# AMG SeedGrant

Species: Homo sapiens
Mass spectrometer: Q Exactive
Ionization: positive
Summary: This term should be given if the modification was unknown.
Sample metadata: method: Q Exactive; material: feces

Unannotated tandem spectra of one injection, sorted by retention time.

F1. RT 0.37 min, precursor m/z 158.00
    x=78.9976, height=6.6
    x=88.9529, height=3.8
    x=97.0080, height=28.3
    x=102.0919, height=4.7
    x=106.9923, height=46.6
    x=111.9686, height=33.3
    x=125.0027, height=100.0
    x=129.9788, height=18.0
    x=139.9636, height=2.6
    x=158.0032, height=3.7

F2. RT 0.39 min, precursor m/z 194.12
    x=82.9338, height=2.8
    x=113.9643, height=2.0
    x=135.0441, height=18.4
    x=141.9703, height=11.3
    x=142.9784, height=11.1
    x=152.9614, height=1.9
    x=156.9579, height=1.7
    x=170.9730, height=51.0
    x=188.9252, height=5.5
    x=194.1175, height=100.0

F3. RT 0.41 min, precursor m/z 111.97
    x=84.0814, height=15.0
    x=88.9529, height=100.0
    x=89.0025, height=57.7
    x=98.0077, height=34.5
    x=106.9633, height=17.4
    x=107.0012, height=3.8
    x=111.9687, height=35.1

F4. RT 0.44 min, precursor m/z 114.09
    x=79.0550, height=3.1
    x=90.9482, height=100.0
    x=96.0811, height=3.3
    x=108.9585, height=15.5
    x=114.0916, height=64.4

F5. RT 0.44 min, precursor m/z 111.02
    x=79.0186, height=15.8
    x=83.0501, height=4.0
    x=87.0046, height=27.6
    x=88.0047, height=100.0
    x=88.0236, height=13.0
    x=93.0706, height=3.3
    x=96.0099, height=2.7
    x=97.0100, height=73.4
    x=106.0157, height=4.0

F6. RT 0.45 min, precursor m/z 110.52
    x=77.9991, height=7.8
    x=87.0046, height=100.0
    x=88.0047, height=11.2
    x=90.9484, height=4.5
    x=96.0097, height=15.6
    x=97.0101, height=11.2

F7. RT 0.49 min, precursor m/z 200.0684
    x=113.0001, height=3.6
    x=140.9948, height=2.6
    x=167.0343, height=17.3
    x=182.0578, height=35.3
    x=200.0684, height=100.0

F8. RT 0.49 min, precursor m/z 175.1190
    x=87.0447, height=1.5
    x=106.9510, height=1.9
    x=112.0758, height=1.5
    x=112.0875, height=4.0
    x=114.1030, height=1.6
    x=115.0869, height=2.7
    x=116.0709, height=44.9
    x=130.0976, height=17.3
    x=157.1086, height=5.7
    x=158.0925, height=19.3
    x=175.1190, height=100.0

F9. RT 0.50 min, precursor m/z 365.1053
    x=112.8964, height=2.0
    x=196.8681, height=2.9
    x=203.0526, height=6.5
    x=212.8420, height=40.5
    x=280.8297, height=4.6
    x=296.8046, height=1.3
    x=365.1075, height=100.0

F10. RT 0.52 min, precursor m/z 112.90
    x=83.0609, height=2.9
    x=95.0243, height=8.8
    x=95.0610, height=3.3
    x=96.0085, height=6.4
    x=112.8960, height=100.0

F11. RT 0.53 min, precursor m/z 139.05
    x=93.0452, height=7.8
    x=95.0608, height=12.0
    x=121.0399, height=61.6
    x=139.0502, height=100.0

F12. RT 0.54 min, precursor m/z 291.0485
    x=122.9247, height=20.0
    x=159.0276, height=24.5
    x=162.1126, height=4.7
    x=174.0379, height=2.1
    x=175.0016, height=100.0
    x=186.9175, height=2.0
    x=198.9741, height=3.3
    x=206.8852, height=2.7
    x=273.1068, height=2.2
    x=291.0466, height=54.3
